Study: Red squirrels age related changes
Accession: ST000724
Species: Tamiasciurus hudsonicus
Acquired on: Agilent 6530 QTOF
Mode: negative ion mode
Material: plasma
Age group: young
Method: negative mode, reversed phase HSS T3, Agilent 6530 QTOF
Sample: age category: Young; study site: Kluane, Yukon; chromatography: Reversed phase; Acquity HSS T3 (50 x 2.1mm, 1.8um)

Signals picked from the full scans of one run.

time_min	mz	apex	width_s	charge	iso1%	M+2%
0.51	158.978	1.0e5	4	1	15	15
0.51	272.959	7.5e4	3	1	30	32
0.51	386.940	2.3e4	3	-	-	-
0.51	262.930	2.0e4	3	1	31	61
0.52	408.935	1.9e4	2	-	-	-
0.53	362.941	7.5e4	3	1	20	-
0.53	226.966	5.3e4	2	1	16	17
0.53	294.954	4.5e4	4	1	21	-
0.53	430.929	2.8e4	3	1	19	-
0.54	588.899	9.2e4	3	-	-	-
0.54	656.886	6.1e4	2	-	-	-
0.54	724.874	5.5e4	2	-	-	-
0.54	566.903	2.5e4	3	-	-	-
0.54	498.916	2.4e4	3	-	-	-
0.55	248.961	1.5e5	3	1	4	-
0.55	316.948	1.4e5	3	1	6	-
0.55	384.936	1.0e5	3	1	6	-
0.55	452.924	1.0e5	3	1	8	-
0.55	520.912	9.3e4	3	-	-	-
0.55	180.973	5.7e4	3	-	-	-
0.56	112.986	2.7e5	3	1	2	-
0.57	186.929	3.2e4	3	-	-	-
0.57	594.854	2.4e4	2	-	-	-
0.57	102.957	6.2e4	2	-	-	-
0.57	238.932	3.2e4	2	-	-	-
0.57	296.891	2.9e4	2	-	-	-
0.57	306.919	2.8e4	2	-	-	-
0.57	228.903	2.3e4	2	-	-	-
0.57	104.954	2.1e4	2	-	-	-
0.57	298.888	1.9e4	2	-	-	-
0.58	92.928	5.0e4	3	-	-	-
0.58	94.925	3.2e4	3	-	-	-
0.58	286.862	2.4e4	3	-	-	-
0.58	288.859	2.0e4	3	-	-	-
0.58	218.874	1.5e4	3	-	-	-
0.59	268.801	3.2e4	3	-	-	-
0.59	278.830	3.2e4	3	-	-	-
0.59	276.833	2.4e4	3	-	-	-
0.59	270.798	2.0e4	3	-	-	-
0.59	266.804	1.9e4	3	-	-	-
0.59	280.827	1.5e4	3	-	-	-
0.59	150.886	1.5e4	3	-	-	-
0.64	214.991	3.5e6	3	1	7	35
0.64	218.999	3.2e4	3	-	-	-
0.64	268.758	2.3e4	4	-	-	-
0.64	174.047	1.9e4	3	-	-	-
0.64	270.755	1.5e4	4	-	-	-
0.65	134.990	3.1e5	4	1	5	1
0.65	315.052	3.5e4	3	1	11	-
0.65	150.845	1.6e4	6	-	-	-
0.65	210.800	1.4e4	6	-	-	-
0.67	156.995	4.3e4	3	-	-	-
0.67	256.016	2.0e4	3	-	-	-
0.67	184.980	1.7e4	3	-	-	-
0.67	425.043	1.6e4	3	1	20	-
0.68	132.975	3.3e5	3	1	5	-
0.68	377.046	1.8e5	4	1	13	34
0.68	254.939	1.5e5	3	-	-	-
0.68	435.007	3.0e4	4	1	14	66
0.68	207.008	2.7e4	4	-	-	-
0.68	264.015	2.5e4	3	-	-	-
0.68	118.996	1.6e4	4	-	-	-
0.68	114.965	1.5e4	3	-	-	-
0.69	166.979	5.5e4	3	-	-	-
0.69	224.930	2.9e4	4	-	-	-
0.69	143.990	2.2e4	3	-	-	-
0.70	104.982	3.5e4	3	-	-	-
0.73	448.970	4.4e4	3	-	-	-
0.73	855.023	3.3e4	3	1	27	-
0.73	662.986	3.0e4	3	-	-	-
0.73	877.005	2.5e4	3	1	30	12
0.74	619.020	9.0e4	2	-	-	-
0.74	524.957	2.0e4	2	1	13	10
0.77	215.033	2.3e5	4	1	7	-
0.77	279.039	2.2e4	4	1	12	40
0.78	135.029	2.3e4	4	-	-	-
0.81	133.014	9.3e4	4	1	5	-
0.82	146.983	5.3e4	3	1	4	33
0.82	208.974	2.2e4	3	-	-	-
0.85	88.989	1.1e6	3	-	-	-
0.89	215.033	1.1e5	5	1	8	35
0.89	135.030	1.9e4	5	-	-	-
0.92	279.040	2.5e4	5	-	-	-
0.92	145.014	8.1e4	5	-	-	-
0.92	101.025	1.7e4	5	1	6	-
0.92	224.970	1.7e4	5	1	7	-
0.93	243.062	1.7e4	4	-	-	-
0.94	96.961	1.5e4	5	-	-	-
0.97	278.996	2.3e4	3	-	-	-
0.98	200.996	7.8e4	5	-	-	-
0.98	150.985	6.0e4	5	1	7	-
0.98	269.046	5.4e4	5	1	12	-
0.99	88.990	8.2e5	5	1	3	1
0.99	179.015	6.6e4	5	-	-	-
0.99	187.000	3.3e4	3	-	-	-
0.99	124.962	2.7e4	5	-	-	-
0.99	134.990	2.4e4	4	1	6	-
0.99	173.999	1.6e4	3	-	-	-
1.01	166.980	9.9e4	5	1	8	-
1.01	335.009	2.1e4	4	1	15	-
1.01	133.011	2.1e4	5	1	7	-
1.02	264.947	1.5e4	3	-	-	-
1.06	248.979	1.8e4	3	-	-	-
1.12	117.020	1.5e5	4	1	5	-
1.12	135.030	3.1e4	6	1	8	-
1.12	236.969	2.0e4	4	1	6	-
1.17	179.056	1.7e4	45	-	-	-
1.22	128.035	7.2e4	5	-	-	-
1.23	173.009	3.4e4	11	1	7	-
1.27	115.003	1.8e4	4	1	4	-
1.27	130.051	1.6e4	7	-	-	-
1.29	151.026	1.4e5	7	1	6	-
1.33	180.066	8.8e4	7	1	10	1
1.34	424.136	2.2e4	3	1	22	5
1.34	383.121	1.5e4	4	1	19	-
1.35	279.039	1.1e5	7	1	10	33
1.35	117.019	1.1e5	4	1	4	-
1.35	205.035	1.7e4	5	1	10	-
1.37	209.012	2.8e4	5	-	-	-
1.38	243.061	1.9e4	7	1	13	-
1.40	611.145	1.4e4	4	1	28	15
1.41	161.045	5.3e4	5	1	7	3
1.41	189.040	3.1e4	6	-	-	-
1.52	207.087	6.4e4	4	1	9	2
1.52	215.034	4.0e4	12	1	8	34
1.55	103.040	3.5e4	5	1	5	-
1.55	117.020	2.2e4	5	1	4	-
1.62	130.087	8.6e4	10	1	7	1
1.62	205.036	2.3e4	4	1	9	-
1.72	129.060	5.6e4	10	-	-	-
1.74	325.032	1.6e4	40	-	-	-
1.82	371.121	1.6e4	5	1	21	5
1.82	145.050	1.5e4	6	1	10	-
1.84	142.050	3.5e4	4	-	-	-
1.84	410.131	2.6e4	4	1	23	-
1.87	267.073	7.5e5	9	1	12	2
1.87	535.155	4.4e5	4	1	25	5
1.87	303.050	1.4e5	11	1	12	33
1.87	557.136	5.8e4	7	1	25	7
1.87	825.217	3.3e4	4	1	38	12
1.87	96.960	2.3e4	51	-	-	-
1.90	335.061	2.5e4	17	1	14	4
1.90	387.020	1.7e4	16	1	15	-
1.92	365.021	7.5e4	4	-	-	-
1.97	232.976	5.5e4	6	1	10	6
2.14	145.050	1.8e4	4	1	9	-
2.21	142.051	3.4e4	4	1	8	-
2.23	207.075	1.7e4	9	1	15	-
2.28	167.047	5.6e4	10	1	7	1
2.30	117.055	1.5e4	7	-	-	-
2.31	115.040	1.2e5	14	1	6	-
2.32	216.981	2.4e4	8	1	8	8
2.33	232.976	2.1e4	13	-	-	-
2.48	131.034	2.6e4	4	1	7	-
2.50	232.058	2.1e4	8	1	12	-
2.56	188.986	1.7e6	9	1	7	5
2.56	268.942	1.6e4	6	1	10	12
2.57	164.071	1.8e5	8	1	11	1
2.57	109.029	1.6e4	9	1	8	-
2.57	401.965	1.6e4	8	-	-	-
2.59	400.962	1.0e5	8	-	-	-
2.64	195.810	1.7e4	7	-	-	-
2.65	197.807	1.9e4	8	-	-	-
2.92	461.094	3.5e4	7	1	22	-
2.98	117.056	4.2e4	13	1	7	-
3.01	161.081	1.9e4	7	1	10	-
3.06	165.031	1.5e4	9	1	9	-
3.13	172.991	8.6e5	6	1	7	5
3.13	197.808	1.7e4	5	-	-	-
3.13	368.972	1.6e4	6	1	18	13
3.13	195.811	1.5e4	4	-	-	-
3.38	218.103	1.1e5	5	1	10	2
3.52	165.031	2.0e4	4	1	12	9
3.59	461.094	3.3e4	5	1	19	6
3.61	117.056	1.1e5	13	1	6	-
3.62	253.119	2.1e4	4	1	14	-
3.66	239.059	4.4e4	7	1	14	52
3.67	203.083	7.7e5	7	1	13	17
3.67	407.173	3.2e5	6	1	26	36
3.67	429.155	6.5e4	7	1	28	36
3.68	145.050	4.6e4	5	1	8	2
3.68	261.040	1.8e4	9	1	16	48
3.70	322.006	1.7e4	5	-	-	-
3.71	271.070	2.0e4	11	1	16	-
3.93	181.050	6.0e4	22	1	10	-
3.98	203.002	7.0e4	5	1	9	6
4.08	307.044	3.2e4	18	-	-	-
4.09	285.062	8.7e5	15	1	12	2
4.09	571.133	4.5e5	5	1	25	6
4.09	593.113	6.4e4	9	1	25	10
4.11	258.992	3.6e5	21	1	10	6
4.18	190.054	1.5e4	6	1	9	7
4.35	269.067	9.3e4	12	1	14	3
4.46	129.056	4.9e5	8	1	6	1
4.49	197.043	1.6e4	10	1	10	-
4.83	242.997	1.0e5	24	1	11	-
4.87	129.056	5.4e5	8	1	6	1
4.87	330.096	2.2e4	9	1	17	-
4.87	308.113	1.5e4	8	1	22	5
4.92	214.027	3.1e4	8	1	11	32
4.92	134.061	1.5e4	9	1	9	-
4.93	178.051	1.3e6	8	1	10	1
4.93	357.110	1.6e5	7	1	20	3
4.93	379.092	7.0e4	8	1	22	3
4.93	340.890	2.6e4	10	-	-	-
4.93	197.807	1.6e4	10	1	3	-
4.94	338.893	2.8e4	10	-	-	-
4.96	246.038	1.7e4	12	1	14	-
5.27	165.020	2.0e4	17	1	9	-
5.34	273.007	5.5e4	22	1	12	6
5.43	175.097	1.5e4	6	1	9	-
5.45	137.037	2.0e4	7	1	10	-
5.46	205.025	1.5e4	8	1	9	-
5.64	131.071	8.1e4	8	1	7	1
5.66	467.133	1.8e4	5	1	24	35
5.75	299.077	3.0e4	9	1	16	-
5.76	212.979	7.7e4	7	1	5	-
5.76	192.066	3.5e4	6	1	12	-
5.77	168.989	4.7e4	7	1	4	-
5.87	159.066	2.2e4	5	1	11	-
5.91	165.019	3.1e4	5	1	9	2
6.21	510.156	3.7e4	7	1	26	11
6.49	361.130	1.8e4	7	1	22	5
6.54	131.071	3.2e4	9	1	9	1
6.59	249.088	2.5e4	7	1	16	3
6.65	165.056	1.9e5	6	1	10	-
6.74	345.134	2.4e4	8	1	23	4
6.82	283.083	1.5e4	7	1	17	4
7.06	112.986	1.5e4	219	-	-	-
7.17	199.007	4.8e4	7	1	10	-
7.23	211.061	2.6e4	6	1	13	2
7.24	165.056	1.4e5	6	1	10	1
7.32	172.098	8.0e4	6	1	9	1
7.55	345.135	8.4e4	6	1	22	4
7.55	204.066	2.4e4	7	1	17	2
7.67	217.108	3.7e4	8	1	13	2
7.87	206.082	5.1e4	6	1	13	-
8.00	295.082	5.8e4	6	1	15	3
8.10	245.093	5.7e4	5	1	14	-
8.32	259.118	2.3e4	8	1	16	-
8.35	303.108	1.5e4	32	1	17	-
8.39	137.024	5.3e4	10	1	8	1
8.40	575.199	2.2e4	5	1	26	8
8.45	173.082	5.1e4	7	1	10	2
8.47	283.086	2.7e4	6	1	13	8
8.65	691.278	2.3e6	4	1	44	12
8.65	345.135	1.5e6	7	1	22	3
8.65	713.260	2.0e5	6	1	42	11
8.65	691.501	1.7e5	4	-	-	-
8.65	381.111	1.3e5	8	1	22	33
8.66	521.239	1.6e4	5	1	29	-
8.70	413.122	3.6e4	10	-	-	-
8.73	245.139	1.7e4	5	1	14	3
8.76	204.066	3.6e4	5	1	13	2
8.80	311.092	4.1e4	6	1	21	5
9.06	347.151	2.4e5	5	1	21	4
9.06	695.308	4.1e4	4	1	40	12
9.06	383.127	3.2e4	5	1	23	36
9.06	415.138	1.8e4	6	1	23	-
9.33	529.266	2.5e4	6	1	27	7
9.51	529.266	2.2e4	5	1	26	7
9.64	265.075	8.3e4	9	1	11	6
9.66	185.082	3.2e4	6	1	9	-
9.70	175.097	7.9e4	6	1	8	1
9.72	491.157	1.9e4	5	1	30	6
10.11	533.168	1.7e4	5	1	30	8
10.16	515.286	2.3e4	4	1	26	6
10.31	145.087	2.7e4	6	1	9	-
10.37	515.286	3.3e4	5	1	29	6
10.64	203.129	9.0e4	5	1	11	1
10.64	179.035	4.1e4	6	1	10	-
10.70	473.146	2.8e5	5	1	25	5
10.91	425.146	1.7e4	5	1	26	6
10.94	187.098	3.1e5	5	1	10	1
10.94	209.079	2.2e4	6	1	11	3
11.03	149.061	4.0e4	5	1	11	-
11.11	245.139	1.8e4	5	1	13	-
11.21	359.172	2.6e4	5	1	19	-
11.22	203.129	6.6e4	5	1	11	2
11.31	297.101	2.0e4	8	1	14	9
11.36	309.102	8.7e5	6	1	14	6
11.37	331.083	3.1e4	7	1	17	8
11.60	199.097	1.8e4	5	1	12	-
11.64	525.235	1.5e4	6	1	28	-
11.72	203.129	2.7e4	6	1	12	-
11.75	509.240	3.8e4	5	1	27	-
11.91	159.102	4.3e4	6	1	10	2
12.00	273.170	2.2e4	5	1	14	3
12.02	243.123	2.1e4	9	1	13	-
12.25	157.087	1.1e5	9	1	10	1
12.26	427.161	2.2e4	5	1	24	7
12.27	527.250	4.6e4	5	1	29	7
12.38	509.239	1.7e4	5	1	29	17
12.42	336.149	3.6e4	8	1	17	8
12.46	527.250	2.2e4	5	1	32	22
12.67	751.255	1.3e5	9	2	74	-
12.70	511.255	2.2e4	5	1	31	-
12.77	507.224	3.6e4	5	1	30	-
12.81	423.203	4.4e4	5	1	25	5
12.81	413.174	2.5e4	5	1	24	34
12.86	511.255	2.3e4	5	1	27	9
12.92	509.239	1.7e4	5	1	29	-
12.97	201.113	2.9e4	6	1	12	-
13.11	511.255	4.2e4	5	1	27	9
13.13	507.224	2.2e4	5	1	29	-
13.16	201.113	2.0e4	5	1	11	-
13.17	385.187	7.6e4	5	1	20	-
13.19	537.234	3.3e4	5	1	29	9
13.27	159.103	2.1e5	5	1	8	1
13.27	200.129	3.5e4	5	-	-	-
13.56	411.238	1.9e4	5	1	24	-
13.58	229.144	3.4e4	5	1	13	-
13.58	405.192	2.0e4	5	1	22	7
13.59	395.163	3.4e4	5	1	24	35
13.67	513.271	5.6e4	6	1	30	6
13.69	359.172	1.9e4	5	1	21	-
13.74	185.118	3.0e4	5	1	14	-
13.80	387.202	2.9e4	7	1	23	4
13.87	493.244	2.8e4	5	1	28	17
13.90	385.187	3.0e4	5	1	22	-
14.01	513.271	5.5e4	5	1	28	6
14.03	397.179	2.0e5	6	1	23	34
14.03	407.209	4.1e5	5	1	23	7
14.06	689.302	3.4e4	7	1	34	10
14.08	229.144	1.7e4	5	1	15	3
14.09	687.288	4.7e4	8	1	37	-
14.12	493.245	1.3e5	5	1	27	6
14.29	359.171	7.2e4	6	1	19	3
14.31	385.133	1.8e4	13	-	-	-
14.35	343.140	1.7e4	5	-	-	-
14.36	689.303	8.0e4	6	1	35	9
14.64	229.144	1.7e4	6	1	14	3
14.68	451.198	1.8e4	5	1	27	7
14.68	413.165	1.5e4	33	-	-	-
14.84	511.255	3.6e4	7	1	31	-
14.86	525.236	2.2e4	5	1	33	-
14.97	171.102	2.8e4	8	1	10	-
15.01	387.203	2.0e4	5	1	21	8
15.03	511.255	2.8e4	7	1	30	-
15.07	183.103	1.6e5	9	1	11	-
15.08	215.128	4.0e4	5	1	14	2
15.10	509.240	1.7e4	16	-	-	-
15.13	513.271	9.9e4	5	1	28	6
15.20	359.186	1.7e4	7	1	24	-
15.21	229.145	1.9e6	6	1	13	2
15.21	459.297	8.4e4	5	1	27	6
15.21	265.121	6.2e4	5	1	15	34
15.21	481.278	5.7e4	6	1	26	-
15.21	297.132	5.6e4	8	-	-	-
15.21	389.986	5.2e4	5	1	15	91
15.21	129.092	3.6e4	6	1	8	-
15.22	354.010	3.0e4	6	1	36	61
15.22	393.981	1.5e4	5	1	18	13
15.23	287.103	1.5e4	8	1	18	34
15.49	453.214	1.3e5	5	1	25	5
15.60	513.271	5.7e4	5	1	29	7
15.61	185.118	1.9e5	5	1	11	1
15.62	173.118	3.1e4	5	1	12	-
15.79	511.255	4.8e4	11	1	29	-
15.81	291.066	2.2e4	8	1	21	3
15.89	187.134	2.3e4	5	1	12	-
15.92	509.240	2.5e4	6	1	30	-
15.93	513.271	6.0e4	10	1	30	-
15.95	453.213	3.0e4	5	1	26	6
15.99	495.260	2.1e4	5	1	29	-
16.01	307.061	1.1e5	24	1	19	-
16.02	226.144	1.5e4	5	-	-	-
16.03	511.255	3.5e4	5	-	-	-
16.03	253.107	2.8e4	6	1	13	-
16.04	185.118	1.2e6	6	1	11	1
16.04	371.244	7.4e4	4	1	22	4
16.04	393.226	4.4e4	5	1	22	-
16.06	497.276	2.5e4	5	1	29	9
16.08	469.208	3.7e4	5	1	23	6
16.19	511.256	2.1e5	5	1	32	-
16.19	257.175	4.3e4	5	1	15	-
16.19	533.237	1.7e4	5	1	32	10
16.20	497.276	5.8e4	5	1	27	6
16.20	427.197	2.7e4	6	1	23	-
16.35	491.301	2.0e4	5	1	34	7
16.39	549.236	1.7e4	5	1	32	10
16.51	455.230	4.7e5	5	1	24	5
16.51	911.464	3.1e4	4	1	55	18
16.51	523.217	2.3e4	5	1	28	11
16.53	187.134	1.6e4	5	1	12	-
16.68	415.198	3.9e4	5	1	22	6
16.69	511.256	3.7e4	5	1	31	14
16.70	299.187	9.8e4	5	1	18	3
16.71	646.323	2.0e4	5	1	42	11
16.75	239.129	2.1e4	5	1	15	-
16.87	255.160	7.4e4	5	1	16	-
16.89	493.245	1.6e4	5	1	29	-
16.92	455.229	5.4e4	5	1	25	5
17.00	343.177	2.6e5	5	1	18	3
17.00	411.164	1.6e4	6	1	20	-
17.11	285.207	7.4e4	5	1	18	2
17.12	185.118	1.3e5	9	1	10	1
17.24	301.202	3.4e5	4	1	16	2
17.24	323.184	3.0e4	5	1	19	4
17.29	512.269	2.0e4	9	1	55	-
